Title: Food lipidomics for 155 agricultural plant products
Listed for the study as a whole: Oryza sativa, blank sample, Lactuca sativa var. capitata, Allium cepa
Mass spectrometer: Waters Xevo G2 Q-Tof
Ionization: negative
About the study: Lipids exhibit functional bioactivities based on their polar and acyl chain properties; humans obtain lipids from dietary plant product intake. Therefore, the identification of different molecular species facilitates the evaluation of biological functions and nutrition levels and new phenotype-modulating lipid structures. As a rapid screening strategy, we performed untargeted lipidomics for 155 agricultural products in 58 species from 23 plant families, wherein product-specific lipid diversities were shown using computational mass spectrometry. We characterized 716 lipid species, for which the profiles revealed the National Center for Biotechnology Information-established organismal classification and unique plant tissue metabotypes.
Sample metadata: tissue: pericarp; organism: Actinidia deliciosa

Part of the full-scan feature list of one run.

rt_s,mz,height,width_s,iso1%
279,821.577,3.7e2,5,-
279,101.932,2.1e2,3,-
279,840.517,1.9e2,2,-
279,768.552,3.8e2,3,-
279,561.487,3.6e2,2,-
279,515.432,3.5e2,4,-
279,159.975,4.8e2,2,-
279,824.550,2.2e2,4,-
279,123.056,2.2e2,3,-
279,199.805,1.2e2,3,-
280,699.500,3.9e2,3,-
280,111.008,5.6e2,3,-
280,691.429,4.4e2,3,-
280,299.202,4.0e2,3,-
280,903.892,2.6e2,4,-
280,116.927,1.6e2,5,-
281,820.570,5.5e2,5,-
281,599.514,4.7e2,4,-
281,320.718,3.0e2,3,-
281,467.286,2.8e2,3,-
281,770.572,2.4e2,3,-
281,600.526,1.9e2,3,-
281,951.513,1.7e2,4,-
281,1261.742,1.7e2,3,-
281,573.502,5.1e2,4,-
281,735.719,4.9e2,3,-
281,101.934,2.4e2,4,-
281,777.553,2.3e2,4,-
281,115.001,2.2e2,8,-
282,195.811,2.5e2,6,-
283,826.558,5.5e2,2,-
283,732.449,2.2e2,3,-
283,760.467,1.8e2,3,-
283,144.922,1.6e2,4,-
283,821.593,3.5e2,2,-
283,433.379,2.4e2,2,-
283,687.554,2.1e2,3,-
283,944.581,1.6e2,5,-
283,820.559,5.5e2,7,-
283,824.539,3.2e2,2,-
283,485.280,2.3e2,3,-
283,992.664,2.0e2,2,-
283,197.807,5.3e2,1,-
283,698.486,5.3e2,9,-
283,801.540,2.2e2,6,-
284,670.560,4.3e2,3,-
284,148.051,3.2e2,5,-
284,699.480,2.4e2,3,-
284,1274.763,2.1e2,2,-
284,785.534,1.9e2,4,-
284,844.605,1.9e2,2,-
284,1288.762,5.3e2,2,-
284,991.650,2.8e2,3,-
284,822.516,1.8e2,4,-
284,169.877,1.3e2,4,-
284,1290.762,1.3e2,2,-
284,691.445,4.4e2,4,-
284,671.563,1.8e2,2,-
285,110.042,1.6e2,3,-
285,673.481,4.5e2,3,-
285,804.570,3.1e2,4,-
286,856.606,3.6e2,10,-
286,818.576,3.0e2,3,-
286,827.594,2.2e2,3,-
287,882.551,3.4e2,4,-
287,732.436,2.4e2,2,-
287,817.589,1.9e2,3,-
287,848.597,1.6e2,3,-
287,840.558,1.5e2,2,-
287,770.566,4.7e2,6,-
287,742.537,2.1e2,3,-
287,995.692,2.1e2,4,-
287,1288.739,1.8e2,1,-
287,942.579,1.6e2,4,-
287,845.591,2.2e2,4,-
287,197.809,1.9e2,2,-
287,818.587,4.1e2,4,-
287,863.660,2.5e2,4,-
287,1261.734,1.3e2,4,-
288,802.558,3.5e2,2,-
288,949.674,2.7e2,5,-
288,694.447,2.1e2,3,-
288,1585.210,2.0e2,4,-
288,439.404,1.4e2,3,-
288,994.482,4.9e2,2,-
288,820.555,3.0e2,2,-
288,914.622,2.7e2,2,-
288,972.625,2.2e2,3,-
288,950.535,1.7e2,3,-
288,918.603,3.6e2,4,-
288,898.666,3.1e2,2,-
288,804.579,2.5e2,2,-
289,948.674,4.6e2,3,-
289,1584.178,2.6e2,2,-
289,1513.124,2.2e2,3,-
289,829.577,3.4e2,3,-
289,197.804,1.9e2,5,-
289,902.654,1.9e2,3,-
289,134.895,1.7e2,3,-
290,886.669,5.0e2,4,-
290,932.578,4.6e2,3,77
290,948.658,3.6e2,4,-
290,699.502,2.7e2,5,43
290,824.530,1.4e2,3,-
290,495.443,1.2e2,3,-
290,855.631,2.6e2,2,-
290,888.665,2.2e2,5,-
290,903.651,3.9e2,2,-
290,1000.629,2.3e2,2,-
290,120.053,1.3e2,3,-
290,732.444,1.2e2,2,-
291,831.598,4.0e2,2,-
291,929.644,2.8e2,4,-
291,691.445,4.7e2,2,35
291,899.671,3.4e2,2,-
291,854.614,3.2e2,2,-
291,131.034,1.3e2,3,-
291,115.001,2.9e2,2,-
291,106.039,1.8e2,2,-
291,148.049,1.5e2,4,-
291,944.586,1.2e2,2,-
291,672.473,4.0e2,1,-
292,847.587,2.1e2,4,-
292,903.632,4.4e2,2,-
292,1288.762,2.1e2,3,-
292,696.476,5.3e2,1,-
292,673.482,3.0e2,3,-
292,876.609,2.4e2,2,-
292,142.882,2.3e2,4,-
292,160.052,1.0e2,2,-
292,744.560,4.8e2,2,-
292,473.413,1.0e2,1,-
293,1000.642,1.5e2,2,-
293,802.557,3.4e2,3,-
293,745.539,2.1e2,2,-
293,137.007,3.9e2,2,-
293,134.897,2.3e2,2,-
293,472.389,1.8e2,1,-
293,322.716,4.5e2,3,-
293,699.500,3.2e2,1,-
293,115.006,1.8e2,2,-
293,800.544,1.4e2,4,-
294,144.880,4.6e2,1,-
294,755.432,2.2e2,2,-
294,101.934,3.0e2,2,-
294,133.010,2.7e2,4,-
294,115.921,1.6e2,3,-
294,324.712,2.4e2,3,-
294,197.805,2.4e2,3,-
294,450.351,2.0e2,3,-
294,623.532,3.3e2,2,-
294,320.717,2.3e2,3,-
295,634.562,4.1e2,4,-
295,842.595,2.8e2,3,-
295,850.634,1.3e2,3,-
295,691.435,4.7e2,5,-
295,672.460,3.8e2,2,-
295,200.852,2.6e2,2,-
295,685.490,1.1e2,4,-
296,672.472,5.3e2,3,-
296,699.495,3.7e2,2,-
296,195.809,1.9e2,2,-
296,847.562,1.5e2,2,-
296,744.551,3.5e2,1,-
296,650.541,5.4e2,2,-
296,692.431,2.2e2,3,-
296,123.058,1.9e2,2,-
297,130.039,1.7e2,5,-
297,320.719,3.6e2,2,-
297,826.555,2.8e2,6,-
297,756.454,5.5e2,2,-
297,671.564,3.4e2,2,-
297,757.597,3.3e2,6,-
297,798.556,2.6e2,2,-
298,758.599,3.3e2,5,-
298,844.652,1.9e2,3,-
298,696.471,3.7e2,9,-
298,115.008,1.4e2,5,-
299,830.586,3.5e2,3,-
299,146.878,1.6e2,5,-
300,417.408,5.2e2,5,-
300,320.716,4.1e2,5,-
301,691.441,3.3e2,4,-
301,562.331,2.2e2,4,-
302,692.439,4.3e2,2,-
302,134.893,3.0e2,8,-
302,942.635,1.9e2,4,-
302,142.879,1.3e2,4,-
302,148.050,1.2e2,5,-
303,670.454,3.1e2,5,-
303,832.591,4.8e2,4,-
303,990.659,4.8e2,4,-
303,699.487,3.8e2,6,-
303,877.664,1.6e2,7,-
304,197.805,2.8e2,3,-
304,123.055,2.3e2,3,-
304,913.699,2.1e2,6,-
304,156.977,1.3e2,8,-
305,651.498,3.2e2,5,-
305,107.023,1.8e2,7,-
